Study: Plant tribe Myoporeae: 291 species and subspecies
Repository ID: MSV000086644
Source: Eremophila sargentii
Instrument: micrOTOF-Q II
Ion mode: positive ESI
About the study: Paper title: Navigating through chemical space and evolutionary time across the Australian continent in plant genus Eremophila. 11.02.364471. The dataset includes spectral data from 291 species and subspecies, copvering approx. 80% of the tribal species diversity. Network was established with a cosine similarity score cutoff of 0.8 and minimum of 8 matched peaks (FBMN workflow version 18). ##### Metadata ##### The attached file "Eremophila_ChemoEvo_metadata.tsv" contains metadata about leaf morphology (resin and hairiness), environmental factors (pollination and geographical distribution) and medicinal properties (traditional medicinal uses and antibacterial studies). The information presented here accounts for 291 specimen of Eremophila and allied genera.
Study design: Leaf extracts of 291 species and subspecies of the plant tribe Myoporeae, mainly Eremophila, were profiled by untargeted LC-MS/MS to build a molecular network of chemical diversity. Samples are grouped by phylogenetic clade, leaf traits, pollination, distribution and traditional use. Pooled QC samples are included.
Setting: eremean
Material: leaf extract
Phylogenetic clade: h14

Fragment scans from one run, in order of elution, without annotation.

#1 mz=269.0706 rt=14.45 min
#peak_mz | relative abundance
167.0351 | 1.000
131.0544 | 0.536
254.0524 | 0.492
226.0609 | 0.423
165.0156 | 0.330
103.0546 | 0.183
255.0547 | 0.178
123.0160 | 0.129

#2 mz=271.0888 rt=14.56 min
#peak_mz | relative abundance
269.0810 | 1.000
167.0339 | 0.671
131.0492 | 0.401
103.0537 | 0.116
226.0630 | 0.111
254.0577 | 0.084
168.0367 | 0.067
132.0522 | 0.044
255.0595 | 0.031
227.0659 | 0.031
165.0559 | 0.024

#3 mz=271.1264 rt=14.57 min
#peak_mz | relative abundance
269.0812 | 1.000
167.0338 | 0.736
131.0491 | 0.412
103.0533 | 0.113
226.0623 | 0.108
168.0375 | 0.063
254.0565 | 0.063
227.0633 | 0.055
165.0528 | 0.033
132.0514 | 0.032
255.0600 | 0.025

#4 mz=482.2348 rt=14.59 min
#peak_mz | relative abundance
131.0499 | 1.000
151.1109 | 0.427
107.0850 | 0.186
133.1038 | 0.116
132.0549 | 0.115
109.0970 | 0.088
149.0555 | 0.079
246.2223 | 0.062
311.2592 | 0.062
103.0537 | 0.061
169.1194 | 0.058
123.1182 | 0.053
271.0586 | 0.052
289.1253 | 0.052

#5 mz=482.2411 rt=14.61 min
#peak_mz | relative abundance
131.0474 | 1.000
151.1096 | 0.380
107.0860 | 0.235
105.0691 | 0.078
123.1139 | 0.078
132.0550 | 0.055
111.0818 | 0.048
133.1228 | 0.045
133.0999 | 0.037
169.1224 | 0.037
103.0510 | 0.032
131.1071 | 0.032

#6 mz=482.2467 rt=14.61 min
#peak_mz | relative abundance
131.0491 | 1.000
107.0846 | 0.302
151.1092 | 0.240
132.0522 | 0.107
109.0990 | 0.074
133.1065 | 0.073
123.1144 | 0.063
103.0576 | 0.051
149.0566 | 0.050
111.0793 | 0.048
109.0682 | 0.040
423.0920 | 0.039
297.1178 | 0.038
378.1430 | 0.037
177.0536 | 0.035
123.1501 | 0.034
193.1019 | 0.033
152.1227 | 0.031

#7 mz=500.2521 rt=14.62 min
#peak_mz | relative abundance
131.0475 | 1.000
151.1112 | 0.175
169.1252 | 0.115
103.0520 | 0.106
279.1059 | 0.100
132.0537 | 0.083
109.1067 | 0.054
312.2853 | 0.053

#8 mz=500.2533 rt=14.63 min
#peak_mz | relative abundance
131.0495 | 1.000
151.1150 | 0.147
169.1220 | 0.108
297.1101 | 0.085
132.0580 | 0.084
81.0677 | 0.059
109.0630 | 0.059
133.1005 | 0.047
123.1198 | 0.043
412.2755 | 0.043
149.0741 | 0.042
170.1231 | 0.042
109.1001 | 0.041
103.0534 | 0.040
169.1645 | 0.040
107.0836 | 0.038
131.1146 | 0.038
335.2007 | 0.034

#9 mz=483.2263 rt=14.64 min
#peak_mz | relative abundance
131.0496 | 1.000
107.0833 | 0.193
132.0550 | 0.135
151.1153 | 0.129
109.0986 | 0.068
133.1014 | 0.063
103.0527 | 0.061
111.0790 | 0.059
123.1228 | 0.048
152.1111 | 0.043
191.0654 | 0.040
431.4034 | 0.035

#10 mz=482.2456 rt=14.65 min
#peak_mz | relative abundance
131.0477 | 1.000
151.1126 | 0.302
107.0831 | 0.203
133.1038 | 0.084
109.0977 | 0.076
132.0559 | 0.070
169.1199 | 0.061
149.0539 | 0.047
109.0754 | 0.046
121.0982 | 0.046
83.0816 | 0.045
91.0498 | 0.038
274.1719 | 0.038
152.1427 | 0.037
112.0799 | 0.036

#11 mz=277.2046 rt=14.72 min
#peak_mz | relative abundance
131.0481 | 1.000
93.0710 | 0.536
103.0530 | 0.313
107.0859 | 0.249
79.0539 | 0.228
135.1162 | 0.171
121.0989 | 0.159
91.0523 | 0.148
95.0856 | 0.139
81.0699 | 0.134
132.0530 | 0.097
67.0557 | 0.087
97.0661 | 0.064
69.0679 | 0.060
149.1301 | 0.059
83.0471 | 0.057
80.0572 | 0.056
133.0986 | 0.056
109.0955 | 0.054
77.0376 | 0.048
105.0648 | 0.048
94.0742 | 0.046
96.0545 | 0.046
175.1742 | 0.046

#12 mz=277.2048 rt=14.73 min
#peak_mz | relative abundance
131.0473 | 1.000
93.0692 | 0.445
103.0541 | 0.366
79.0538 | 0.262
121.1003 | 0.223
107.0861 | 0.210
135.1187 | 0.182
95.0852 | 0.112
91.0539 | 0.101
67.0536 | 0.096
105.0680 | 0.088
69.0733 | 0.085
83.0837 | 0.081
81.0687 | 0.078
133.1001 | 0.076
77.0389 | 0.064
119.0855 | 0.064
132.0506 | 0.057
109.0990 | 0.051
149.1277 | 0.048
80.0553 | 0.047
147.1133 | 0.046
121.0679 | 0.044
66.0477 | 0.041
